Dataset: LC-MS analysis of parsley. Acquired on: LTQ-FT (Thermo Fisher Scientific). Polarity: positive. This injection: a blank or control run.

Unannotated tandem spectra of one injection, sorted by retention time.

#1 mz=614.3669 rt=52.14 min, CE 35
m/z (Th): 595.946, 315.025, 568.851, 596.876, 501.234, 578.731, 355.137, 604.826, 582.234, 243.301
int: 1000, 185, 162, 161, 157, 157, 151, 125, 114, 107

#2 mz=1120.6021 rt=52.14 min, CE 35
m/z (Th): 1060.082, 1085.509, 1057.781, 1007.142, 778.033
int: 1000, 372, 305, 211, 130

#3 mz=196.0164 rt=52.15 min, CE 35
m/z (Th): 138.044, 154.853, 139.019, 177.137, 178.111, 151.958, 110.017, 153.165, 172.923, 88.954
int: 1000, 978, 210, 171, 150, 80, 66, 49, 42, 41

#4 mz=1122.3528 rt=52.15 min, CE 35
m/z (Th): 990.142, 890.143, 878.018, 991.286, 668.022, 778.184, 891.172, 858.195, 1077.325, 677.837
int: 1000, 388, 353, 182, 82, 74, 70, 70, 66, 65

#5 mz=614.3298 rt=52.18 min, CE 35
m/z (Th): 596.088, 597.221, 569.376, 509.414, 287.081, 568.298, 573.404, 482.979, 579.228, 511.422
int: 1000, 349, 106, 101, 99, 95, 90, 76, 74, 63

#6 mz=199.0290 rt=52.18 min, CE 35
m/z (Th): 157.967, 96.953, 83.043, 110.841, 106.974, 68.916, 95.046, 121.053, 80.919, 181.147
int: 1000, 231, 199, 135, 131, 129, 127, 126, 118, 99

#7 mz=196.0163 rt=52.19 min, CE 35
m/z (Th): 137.962, 154.967, 177.174, 178.157, 139.124, 163.050, 172.985, 151.142, 124.091, 152.078
int: 1000, 914, 171, 120, 111, 77, 74, 70, 69, 61

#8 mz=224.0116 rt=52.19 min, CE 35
m/z (Th): 182.971, 207.177, 153.092, 208.072, 200.932, 205.065, 206.255, 151.928, 154.111, 181.232
int: 1000, 170, 126, 120, 86, 62, 59, 45, 26, 26

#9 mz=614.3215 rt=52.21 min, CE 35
m/z (Th): 596.472, 595.782, 597.397, 561.090, 586.997, 538.056, 585.830, 329.207, 524.436, 573.257
int: 1000, 778, 441, 399, 213, 204, 198, 184, 162, 159

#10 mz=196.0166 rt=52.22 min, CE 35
m/z (Th): 138.002, 154.955, 178.050, 138.977, 184.204, 177.088, 152.036, 151.192, 172.959, 124.007
int: 1000, 983, 179, 175, 156, 120, 84, 74, 56, 37

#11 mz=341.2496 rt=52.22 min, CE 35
m/z (Th): 323.233, 312.373, 298.247, 296.333, 247.280, 161.120, 299.276, 134.924, 305.376, 295.159
int: 1000, 212, 63, 42, 40, 37, 35, 34, 29, 29

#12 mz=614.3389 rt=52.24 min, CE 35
m/z (Th): 596.067, 243.249, 596.788, 524.454, 539.570, 287.167, 569.255, 597.626, 238.071, 579.340
int: 1000, 354, 314, 286, 281, 260, 227, 214, 184, 181

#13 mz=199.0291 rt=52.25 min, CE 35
m/z (Th): 157.936, 82.966, 97.103, 107.077, 111.059, 121.121, 92.994, 95.105, 68.981, 100.070
int: 1000, 270, 239, 158, 154, 143, 123, 111, 105, 96

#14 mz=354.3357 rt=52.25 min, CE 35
m/z (Th): 336.229, 337.379, 313.187, 280.842, 267.123, 255.107, 252.049, 296.364, 281.910, 241.230
int: 1000, 177, 43, 29, 21, 14, 12, 12, 10, 10

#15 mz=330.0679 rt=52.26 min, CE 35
m/z (Th): 312.342, 289.049, 102.090, 106.055, 313.391, 251.093, 284.313, 252.269
int: 1000, 79, 56, 46, 17, 13, 12, 11

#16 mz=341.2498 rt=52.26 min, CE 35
m/z (Th): 323.222, 305.267, 299.925, 135.085, 299.256, 281.234, 285.091, 295.106, 121.154, 108.994
int: 1000, 46, 39, 37, 36, 33, 29, 28, 27, 21

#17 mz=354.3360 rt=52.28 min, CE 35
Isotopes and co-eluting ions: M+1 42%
m/z (Th): 336.268, 337.383, 312.910, 339.276, 350.922, 308.259, 318.297, 313.853, 319.271, 330.719
int: 1000, 241, 65, 39, 27, 23, 23, 22, 19, 19

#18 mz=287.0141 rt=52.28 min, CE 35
m/z (Th): 268.316, 245.982, 269.241, 255.245, 251.152, 259.261, 171.122, 227.134, 257.081, 269.931
int: 1000, 793, 540, 99, 68, 42, 42, 37, 36, 36

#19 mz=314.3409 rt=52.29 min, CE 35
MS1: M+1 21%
m/z (Th): 296.352, 272.984, 297.225, 268.033
int: 1000, 76, 35, 33

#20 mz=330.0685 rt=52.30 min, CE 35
m/z (Th): 312.372, 311.292, 289.074, 106.079, 101.966, 269.326, 288.224, 250.883, 284.231, 258.972
int: 1000, 126, 69, 54, 38, 24, 18, 18, 11, 10

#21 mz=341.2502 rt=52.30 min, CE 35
m/z (Th): 323.242, 312.364, 300.012, 296.270, 147.051, 187.133, 149.164, 135.104, 282.946, 246.938
int: 1000, 200, 50, 38, 36, 27, 25, 25, 25, 22

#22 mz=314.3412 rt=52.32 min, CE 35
m/z (Th): 296.314, 286.337, 273.065, 297.097, 291.068, 287.328
int: 1000, 427, 90, 31, 14, 11

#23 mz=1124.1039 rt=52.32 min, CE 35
m/z (Th): 992.280, 879.347, 1018.529, 1067.424, 891.266
int: 1000, 588, 325, 191, 176

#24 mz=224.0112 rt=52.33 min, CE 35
m/z (Th): 182.985, 207.078, 208.104, 153.054, 205.130, 151.963, 195.202, 208.946, 206.171, 200.870
int: 1000, 271, 196, 181, 122, 116, 92, 78, 72, 71

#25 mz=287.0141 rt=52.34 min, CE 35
m/z (Th): 268.312, 245.998, 269.221, 255.149, 244.105, 171.108, 224.936, 223.073, 227.214, 242.216
int: 1000, 879, 714, 89, 76, 61, 47, 45, 44, 43

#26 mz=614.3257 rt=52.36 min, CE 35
m/z (Th): 596.111, 597.110, 567.573, 504.190, 572.725, 509.435, 594.605, 557.827, 397.380, 569.183
int: 1000, 534, 283, 205, 192, 190, 189, 185, 171, 169

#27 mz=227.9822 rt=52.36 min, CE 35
m/z (Th): 186.896, 210.126, 182.046, 209.029, 185.235, 169.190, 207.208, 94.982, 115.916, 200.164
int: 1000, 95, 48, 33, 30, 28, 28, 27, 18, 18

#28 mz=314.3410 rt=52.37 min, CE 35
m/z (Th): 296.354, 273.208, 297.311, 268.197, 293.702, 254.226, 290.834
int: 1000, 31, 31, 18, 17, 17, 11

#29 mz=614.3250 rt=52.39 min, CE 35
m/z (Th): 597.429, 596.374, 567.966, 221.069, 507.098, 539.271, 514.905, 227.054, 471.746, 572.796
int: 1000, 958, 420, 316, 255, 229, 180, 168, 152, 146

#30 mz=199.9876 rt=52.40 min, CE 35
m/z (Th): 158.893, 181.971, 83.075, 97.092
int: 1000, 30, 11, 11

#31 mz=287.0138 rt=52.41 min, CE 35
m/z (Th): 268.316, 246.030, 269.270, 258.218, 171.117, 227.263, 259.248, 263.967, 255.244, 229.108
int: 1000, 834, 678, 79, 69, 67, 66, 60, 56, 42

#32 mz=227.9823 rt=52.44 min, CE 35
m/z (Th): 186.873, 185.138, 210.097, 207.228, 218.787, 171.024, 208.941, 211.199, 183.061, 172.221
int: 1000, 50, 46, 38, 21, 19, 19, 18, 16, 15

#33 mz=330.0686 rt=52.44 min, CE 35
m/z (Th): 312.355, 311.347, 289.019, 106.085, 286.316, 307.089, 102.021, 251.306, 314.873, 255.098
int: 1000, 180, 79, 67, 53, 26, 24, 15, 15, 13

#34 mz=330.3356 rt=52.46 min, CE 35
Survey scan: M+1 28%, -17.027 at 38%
m/z (Th): 312.342, 288.982, 106.041, 286.340, 102.015, 313.337, 321.265, 284.214, 288.021, 298.074
int: 1000, 67, 62, 61, 37, 29, 17, 15, 13, 11

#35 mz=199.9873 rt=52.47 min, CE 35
m/z (Th): 158.848, 182.041, 181.152, 122.125, 97.999, 111.052, 84.063
int: 1000, 25, 17, 13, 12, 11, 11

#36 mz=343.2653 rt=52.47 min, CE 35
m/z (Th): 325.367, 314.381, 307.057, 301.339, 302.144, 202.123, 144.869
int: 1000, 557, 73, 22, 19, 12, 10

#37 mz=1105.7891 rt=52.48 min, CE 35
m/z (Th): 1062.187, 1034.522, 977.868, 1077.631
int: 1000, 439, 402, 377

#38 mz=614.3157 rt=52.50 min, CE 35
m/z (Th): 596.318, 579.659, 569.400, 595.367, 571.012, 593.426, 597.075, 556.935, 576.839, 419.383
int: 1000, 313, 254, 159, 153, 150, 140, 118, 103, 97

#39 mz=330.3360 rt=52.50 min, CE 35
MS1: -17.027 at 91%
m/z (Th): 312.374, 289.231, 313.286, 106.087, 102.063, 284.096, 294.143, 270.015, 272.013
int: 1000, 76, 63, 63, 56, 21, 16, 13, 10

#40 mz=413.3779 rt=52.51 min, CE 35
m/z (Th): 395.441, 301.241, 377.258, 367.261, 255.279, 201.156, 357.410, 283.279, 227.154, 269.238
int: 1000, 120, 57, 44, 43, 40, 36, 36, 35, 35

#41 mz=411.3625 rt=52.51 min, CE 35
m/z (Th): 393.219, 370.450, 310.368, 375.207, 369.693, 352.969, 271.265, 145.148, 163.061, 394.327
int: 1000, 253, 168, 96, 89, 88, 88, 87, 85, 83

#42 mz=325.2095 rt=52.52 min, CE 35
m/z (Th): 269.166, 268.165, 307.372, 306.666, 212.141, 283.803, 213.152, 185.083, 296.316, 289.219
int: 1000, 902, 73, 56, 35, 31, 21, 16, 12, 11

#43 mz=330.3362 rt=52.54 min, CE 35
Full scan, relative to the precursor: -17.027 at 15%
m/z (Th): 312.355, 288.979, 106.002, 286.317, 102.024, 284.261, 313.227, 306.960, 301.770, 188.219
int: 1000, 79, 49, 42, 35, 18, 17, 14, 13, 11

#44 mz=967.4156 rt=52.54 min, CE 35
m/z (Th): 887.692, 940.199, 915.928, 878.828, 930.950, 949.815, 430.106, 701.546, 928.988, 777.471
int: 1000, 892, 708, 546, 449, 375, 265, 263, 246, 176

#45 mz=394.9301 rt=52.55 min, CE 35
m/z (Th): 377.224, 376.284, 351.893, 349.244, 354.062, 325.136, 334.669, 359.123, 307.200, 337.294
int: 1000, 318, 242, 152, 129, 111, 107, 104, 101, 96

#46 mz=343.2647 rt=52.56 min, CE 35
m/z (Th): 325.352, 315.362, 302.114, 326.197, 307.226, 282.286, 297.326, 301.290, 197.153
int: 1000, 157, 42, 38, 34, 31, 16, 15, 13

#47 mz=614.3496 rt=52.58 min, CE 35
m/z (Th): 596.542, 597.447, 595.695, 605.354, 568.141, 532.490, 307.311, 285.844, 594.009, 508.133
int: 1000, 807, 606, 453, 386, 336, 330, 276, 259, 220

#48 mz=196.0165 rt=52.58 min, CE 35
m/z (Th): 154.968, 137.987, 138.985, 178.052, 151.051, 153.126, 180.133, 151.956, 177.170, 110.074
int: 1000, 996, 158, 121, 93, 88, 88, 88, 77, 46

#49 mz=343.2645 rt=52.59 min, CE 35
m/z (Th): 325.325, 307.336, 282.264, 302.069, 299.229, 297.366, 109.065, 273.166, 319.954, 186.201
int: 1000, 50, 42, 41, 17, 14, 12, 11, 11, 11

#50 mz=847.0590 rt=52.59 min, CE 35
m/z (Th): 801.323, 728.892, 829.131, 799.730, 803.471, 838.637, 817.709, 588.184, 672.952, 818.963
int: 1000, 812, 800, 576, 482, 472, 176, 165, 153, 152

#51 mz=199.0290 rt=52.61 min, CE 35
m/z (Th): 157.900, 82.985, 97.001, 120.974, 68.981, 107.030, 181.175, 81.100, 95.036, 114.029
int: 1000, 222, 207, 118, 117, 116, 100, 96, 90, 84

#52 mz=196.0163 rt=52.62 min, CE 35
m/z (Th): 138.063, 154.977, 176.978, 139.029, 151.961, 178.026, 172.914, 183.902, 136.003, 151.144
int: 1000, 936, 162, 142, 114, 102, 87, 80, 44, 43

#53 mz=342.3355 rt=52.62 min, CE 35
m/z (Th): 324.357, 313.792, 301.061, 325.243, 282.323, 330.109, 246.042, 150.138, 306.277
int: 1000, 130, 39, 31, 16, 16, 13, 12, 11

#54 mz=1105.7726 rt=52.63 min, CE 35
m/z (Th): 1045.912, 797.606, 389.383, 762.170, 1070.206, 1100.897, 489.592, 1082.612
int: 1000, 763, 649, 619, 586, 555, 480, 143

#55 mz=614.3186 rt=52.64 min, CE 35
m/z (Th): 596.384, 597.312, 595.702, 487.094, 576.343, 567.992, 516.831, 315.143, 605.223, 459.496
int: 1000, 595, 451, 340, 301, 240, 162, 157, 144, 124

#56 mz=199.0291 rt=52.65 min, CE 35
m/z (Th): 157.915, 83.058, 97.048, 80.928, 69.032, 121.061, 107.079, 113.947, 95.041, 110.980
int: 1000, 200, 168, 148, 109, 106, 89, 86, 83, 82

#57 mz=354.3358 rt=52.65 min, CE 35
m/z (Th): 326.397, 336.303, 337.386, 313.171, 310.222, 345.137
int: 1000, 401, 95, 26, 13, 11

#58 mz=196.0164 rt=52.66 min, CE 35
m/z (Th): 138.037, 154.927, 178.034, 139.054, 177.076, 151.173, 152.011, 172.886, 184.171, 179.103
int: 1000, 962, 125, 102, 74, 63, 57, 51, 44, 40

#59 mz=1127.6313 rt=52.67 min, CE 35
m/z (Th): 1109.002, 794.005, 760.834
int: 1000, 986, 387

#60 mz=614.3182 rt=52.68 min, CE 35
m/z (Th): 595.554, 597.111, 596.345, 579.009, 578.273, 560.454, 569.488, 601.367, 567.858, 509.306
int: 1000, 959, 834, 542, 463, 413, 386, 291, 215, 195

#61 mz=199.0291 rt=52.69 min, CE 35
m/z (Th): 157.903, 83.043, 96.982, 68.934, 111.114, 93.048, 107.011, 121.006, 95.002, 80.934
int: 1000, 273, 255, 141, 138, 137, 137, 134, 133, 128

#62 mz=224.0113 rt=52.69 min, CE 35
m/z (Th): 182.884, 207.056, 208.101, 152.145, 200.785, 153.032, 206.171, 205.236, 179.966, 210.073
int: 1000, 316, 214, 95, 90, 74, 57, 53, 33, 32

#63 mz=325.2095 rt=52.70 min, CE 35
m/z (Th): 268.161, 269.192, 307.162, 212.104, 213.189, 283.785, 297.104, 295.340, 269.817
int: 1000, 950, 128, 47, 28, 20, 15, 12, 11

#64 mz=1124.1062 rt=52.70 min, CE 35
m/z (Th): 878.912, 1097.167, 880.252, 1087.404, 892.118, 991.193, 877.848, 879.553, 1070.288, 791.314
int: 1000, 970, 939, 926, 866, 730, 520, 508, 409, 408

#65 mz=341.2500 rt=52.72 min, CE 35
m/z (Th): 323.277, 322.666, 135.155, 305.218, 217.119, 161.074, 287.360, 109.054, 146.986, 171.025
int: 1000, 101, 37, 35, 22, 21, 21, 20, 19, 18

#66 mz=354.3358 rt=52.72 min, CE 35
m/z (Th): 326.386, 336.297, 337.279, 313.133, 309.284, 267.137
int: 1000, 343, 78, 19, 12, 12

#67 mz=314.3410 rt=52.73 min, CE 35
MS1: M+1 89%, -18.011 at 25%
m/z (Th): 296.334, 272.951, 268.336, 297.229, 290.840, 213.146
int: 1000, 93, 49, 35, 13, 12

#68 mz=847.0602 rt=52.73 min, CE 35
m/z (Th): 829.521, 800.989, 828.273, 819.997, 533.587, 521.142, 532.354, 785.168, 802.526, 654.391
int: 1000, 597, 327, 176, 164, 146, 101, 91, 63, 58

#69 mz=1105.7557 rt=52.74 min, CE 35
m/z (Th): 1086.980, 1079.455, 1057.504, 1042.094
int: 1000, 616, 301, 176

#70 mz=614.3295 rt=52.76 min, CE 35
m/z (Th): 595.969, 596.711, 597.347, 595.152, 586.789, 581.167, 265.112, 372.189, 576.030, 409.164
int: 1000, 702, 505, 472, 358, 324, 298, 281, 276, 241

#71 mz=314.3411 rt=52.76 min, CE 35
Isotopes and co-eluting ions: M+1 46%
m/z (Th): 296.316, 286.350, 273.040, 297.166, 290.978, 287.076, 279.226, 277.034, 269.320
int: 1000, 639, 53, 31, 17, 15, 12, 11, 10

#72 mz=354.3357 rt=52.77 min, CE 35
m/z (Th): 326.402, 336.264, 337.303, 312.302, 313.089, 338.995, 310.194, 267.118, 318.327
int: 1000, 507, 56, 33, 21, 17, 16, 12, 11

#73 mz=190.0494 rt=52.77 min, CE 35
m/z (Th): 148.886, 172.002, 147.819, 145.005, 162.188, 134.160, 166.881, 161.129, 130.026, 174.944
int: 1000, 293, 101, 79, 68, 63, 53, 34, 33, 21

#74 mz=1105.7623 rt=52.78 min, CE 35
m/z (Th): 1069.849, 1058.273, 1016.080, 691.373, 860.966, 1043.007
int: 1000, 908, 473, 330, 261, 159

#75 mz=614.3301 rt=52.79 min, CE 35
m/z (Th): 596.378, 597.250, 595.534, 586.298, 569.688, 412.935, 602.168, 542.085, 606.252, 572.831
int: 1000, 786, 651, 469, 333, 312, 290, 280, 246, 224

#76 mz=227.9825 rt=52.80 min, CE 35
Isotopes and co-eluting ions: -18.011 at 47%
m/z (Th): 186.922, 210.198, 209.168, 211.145, 200.050, 185.096, 94.908, 133.857, 182.147, 170.150
int: 1000, 110, 53, 49, 40, 26, 21, 20, 20, 16

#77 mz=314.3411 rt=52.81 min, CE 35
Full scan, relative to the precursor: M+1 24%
m/z (Th): 296.335, 286.321, 273.094, 297.297, 254.243, 271.178, 234.152, 291.100, 282.749, 191.797
int: 1000, 491, 92, 46, 16, 13, 13, 12, 12, 12

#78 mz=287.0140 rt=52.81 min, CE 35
m/z (Th): 268.297, 269.203, 246.078, 245.302, 258.745, 255.287, 171.073, 243.814, 143.983, 229.192
int: 1000, 781, 719, 106, 83, 66, 64, 56, 39, 38

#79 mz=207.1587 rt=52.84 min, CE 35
m/z (Th): 151.057, 133.037, 145.127, 89.028, 189.172, 166.027, 179.050, 149.129, 161.023, 107.127
int: 1000, 494, 253, 184, 54, 30, 24, 23, 21, 17

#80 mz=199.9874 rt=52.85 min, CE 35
m/z (Th): 158.944, 83.050, 176.897, 182.059, 181.063, 111.128, 171.087, 96.912, 122.081, 82.108
int: 1000, 18, 17, 16, 15, 12, 11, 11, 11, 10

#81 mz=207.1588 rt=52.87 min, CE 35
m/z (Th): 151.019, 133.004, 144.994, 88.979, 189.142, 165.949, 107.082, 179.058, 164.862, 163.044
int: 1000, 474, 300, 214, 70, 46, 26, 21, 14, 14

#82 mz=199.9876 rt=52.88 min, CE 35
m/z (Th): 158.949, 182.114, 97.090, 181.215, 129.145, 98.013, 84.002
int: 1000, 26, 16, 15, 15, 13, 11

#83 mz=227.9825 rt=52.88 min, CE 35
m/z (Th): 186.875, 210.108, 209.203, 199.189, 182.075, 171.162, 185.200, 156.926, 211.132, 77.052
int: 1000, 100, 55, 36, 30, 28, 28, 23, 21, 18

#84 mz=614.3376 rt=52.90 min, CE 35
m/z (Th): 596.447, 595.717, 597.399, 567.799, 578.223, 587.071, 591.359, 558.610, 602.326, 306.058
int: 1000, 483, 320, 213, 199, 170, 142, 100, 98, 93

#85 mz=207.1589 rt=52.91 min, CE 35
m/z (Th): 151.028, 133.065, 145.009, 89.031, 189.203, 165.974, 100.950, 106.925, 163.168, 178.973
int: 1000, 535, 303, 217, 57, 33, 28, 17, 14, 14

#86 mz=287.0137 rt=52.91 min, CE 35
m/z (Th): 246.026, 269.217, 258.293, 255.054, 259.110, 243.238, 244.144, 227.243, 278.258, 175.073
int: 1000, 752, 107, 107, 102, 69, 64, 63, 60, 57

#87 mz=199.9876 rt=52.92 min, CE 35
m/z (Th): 158.887, 182.060, 98.054, 172.089, 181.019
int: 1000, 27, 17, 12, 12

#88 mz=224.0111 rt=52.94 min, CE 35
m/z (Th): 182.886, 207.136, 208.128, 206.237, 153.113, 200.845, 152.031, 205.170, 209.247, 180.066
int: 1000, 514, 175, 150, 130, 96, 77, 52, 37, 32

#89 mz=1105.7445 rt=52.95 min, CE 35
m/z (Th): 1006.000, 743.543, 459.308, 1070.712, 1042.878, 970.742, 1086.015, 1061.174, 1068.678, 867.923
int: 1000, 905, 859, 756, 711, 686, 655, 515, 393, 353

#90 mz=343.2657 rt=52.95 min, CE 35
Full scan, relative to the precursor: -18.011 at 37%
m/z (Th): 325.341, 323.694, 302.129, 297.352, 326.015, 158.998, 195.227, 299.163, 333.316
int: 1000, 34, 30, 25, 18, 16, 12, 10, 10

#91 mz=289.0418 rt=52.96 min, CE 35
m/z (Th): 270.285, 271.197, 246.155, 248.027, 197.219, 247.072, 227.200, 165.052, 261.270, 253.266
int: 1000, 849, 606, 416, 171, 99, 80, 76, 73, 64

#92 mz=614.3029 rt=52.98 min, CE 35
m/z (Th): 596.610, 595.274, 595.947, 403.368, 597.389, 578.865, 374.342, 590.798, 511.318, 539.343
int: 1000, 508, 396, 247, 130, 117, 116, 113, 102, 99

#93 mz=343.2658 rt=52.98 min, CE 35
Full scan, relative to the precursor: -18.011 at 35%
m/z (Th): 325.318, 324.365, 302.045, 307.273, 282.339, 296.332, 297.139, 259.719, 299.209, 284.979
int: 1000, 348, 31, 25, 21, 18, 15, 11, 11, 11

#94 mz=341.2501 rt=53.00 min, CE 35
m/z (Th): 323.259, 313.357, 305.250, 296.300, 324.210, 173.141, 247.300, 121.031, 135.101, 175.179
int: 1000, 66, 44, 43, 34, 33, 32, 28, 23, 23

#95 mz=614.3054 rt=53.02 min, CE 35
m/z (Th): 596.505, 595.633, 591.043, 572.724, 577.853, 597.292, 567.862, 606.186, 561.236, 397.376
int: 1000, 470, 396, 396, 328, 207, 206, 198, 156, 121

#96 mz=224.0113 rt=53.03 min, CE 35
m/z (Th): 182.982, 207.059, 208.054, 206.157, 200.935, 153.078, 152.170, 195.956, 187.077, 180.001
int: 1000, 773, 260, 177, 142, 107, 94, 42, 37, 33

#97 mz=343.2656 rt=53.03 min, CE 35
m/z (Th): 325.339, 302.013, 307.314, 301.030, 173.105, 247.292, 123.157, 137.060
int: 1000, 34, 31, 18, 12, 12, 11, 11

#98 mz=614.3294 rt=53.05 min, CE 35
m/z (Th): 596.588, 595.723, 597.497, 578.014, 586.790, 584.412, 571.624, 570.940, 581.918, 374.048
int: 1000, 498, 281, 262, 252, 221, 191, 172, 160, 158

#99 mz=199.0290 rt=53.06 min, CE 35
m/z (Th): 158.064, 97.077, 83.005, 181.197, 94.984, 81.021, 69.005, 111.073, 92.946, 107.059
int: 1000, 216, 206, 151, 148, 133, 123, 118, 118, 115

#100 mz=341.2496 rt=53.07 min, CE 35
m/z (Th): 323.296, 161.077, 297.359, 247.218, 305.239, 259.203, 217.142, 300.295, 241.113, 231.065
int: 1000, 39, 37, 36, 30, 30, 29, 29, 27, 25

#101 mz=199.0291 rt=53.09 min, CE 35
m/z (Th): 158.008, 82.968, 97.047, 120.995, 106.956, 181.084, 95.101, 81.038, 110.965, 68.935
int: 1000, 349, 277, 196, 187, 164, 157, 156, 144, 132

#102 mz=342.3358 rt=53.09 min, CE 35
m/z (Th): 324.369, 301.029, 325.349, 268.210, 307.161, 318.982, 282.155, 297.365
int: 1000, 41, 24, 19, 16, 14, 11, 10

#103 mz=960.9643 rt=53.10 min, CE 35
m/z (Th): 942.610, 919.456, 930.827, 915.825, 932.901, 866.261, 943.898, 879.085, 832.053, 529.437
int: 1000, 671, 314, 281, 238, 174, 167, 157, 127, 105

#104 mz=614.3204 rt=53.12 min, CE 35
m/z (Th): 595.820, 597.405, 596.606, 555.491, 511.885, 534.452, 570.705, 351.211, 360.194, 491.771
int: 1000, 628, 573, 337, 262, 227, 186, 177, 176, 175

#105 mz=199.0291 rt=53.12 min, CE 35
m/z (Th): 157.914, 96.981, 82.970, 94.980, 106.963, 80.971, 121.142, 68.969, 181.121, 111.059
int: 1000, 245, 241, 147, 145, 144, 126, 125, 113, 110

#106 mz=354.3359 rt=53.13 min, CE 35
m/z (Th): 336.290, 337.378, 312.988, 318.323, 306.921, 327.688, 317.245, 278.273, 224.258, 295.103
int: 1000, 214, 66, 35, 22, 21, 18, 14, 13, 12

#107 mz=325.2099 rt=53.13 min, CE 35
m/z (Th): 269.176, 268.179, 307.285, 247.205, 212.128, 306.291, 213.191, 279.118, 289.328, 284.042
int: 1000, 794, 114, 31, 28, 19, 18, 16, 13, 11

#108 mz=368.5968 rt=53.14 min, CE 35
m/z (Th): 350.254, 351.318, 327.242, 326.282, 116.026, 333.201, 212.110, 279.977, 256.290, 355.395
int: 1000, 645, 517, 384, 171, 92, 89, 72, 71, 67

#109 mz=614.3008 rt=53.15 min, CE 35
m/z (Th): 596.122, 596.953, 597.562, 595.480, 508.404, 586.446, 405.193, 558.744, 318.097, 227.254
int: 1000, 769, 416, 376, 279, 224, 222, 209, 170, 169

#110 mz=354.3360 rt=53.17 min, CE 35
m/z (Th): 336.300, 337.353, 318.296, 313.294, 266.971, 309.262, 331.225, 300.146, 311.285, 308.373
int: 1000, 259, 48, 40, 34, 32, 21, 21, 20, 18

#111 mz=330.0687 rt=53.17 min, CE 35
m/z (Th): 312.368, 289.018, 106.095, 268.335, 102.103, 283.973, 269.839, 301.298, 288.348, 187.130
int: 1000, 92, 86, 68, 61, 35, 32, 27, 24, 23

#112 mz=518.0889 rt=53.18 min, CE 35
m/z (Th): 499.909, 508.676, 474.384, 336.927, 454.882, 324.062, 501.364, 449.665, 324.764, 398.330
int: 1000, 287, 147, 137, 133, 129, 127, 126, 121, 115

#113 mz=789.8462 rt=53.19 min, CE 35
m/z (Th): 771.090, 754.158, 743.440, 654.558, 766.369, 337.414, 752.326, 407.362, 772.693, 493.982
int: 1000, 892, 505, 451, 444, 420, 414, 271, 267, 254

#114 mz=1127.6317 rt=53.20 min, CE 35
m/z (Th): 988.584, 1108.593, 1074.319, 1102.633, 604.822, 1125.419, 576.811, 793.664
int: 1000, 698, 593, 419, 320, 278, 123, 108

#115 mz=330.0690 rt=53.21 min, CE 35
m/z (Th): 311.343, 289.076, 106.006, 102.005, 283.863, 301.192, 302.045, 251.095, 245.262, 269.297
int: 1000, 748, 510, 396, 313, 152, 131, 111, 108, 105

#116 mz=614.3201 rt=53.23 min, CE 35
m/z (Th): 596.274, 595.644, 597.257, 591.203, 567.566, 528.032, 593.746, 580.878, 577.714, 509.961
int: 1000, 555, 302, 245, 204, 174, 170, 145, 135, 129

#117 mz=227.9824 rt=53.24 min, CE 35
m/z (Th): 186.926, 210.098, 211.110, 207.130, 127.053, 216.184, 182.135, 208.014, 198.119, 164.082
int: 1000, 112, 26, 21, 20, 20, 18, 16, 14, 14

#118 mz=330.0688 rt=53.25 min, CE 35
m/z (Th): 289.208, 268.323, 106.073, 101.984, 284.233, 187.198, 321.391, 270.205, 296.964, 254.146
int: 1000, 709, 533, 474, 303, 214, 187, 108, 82, 72
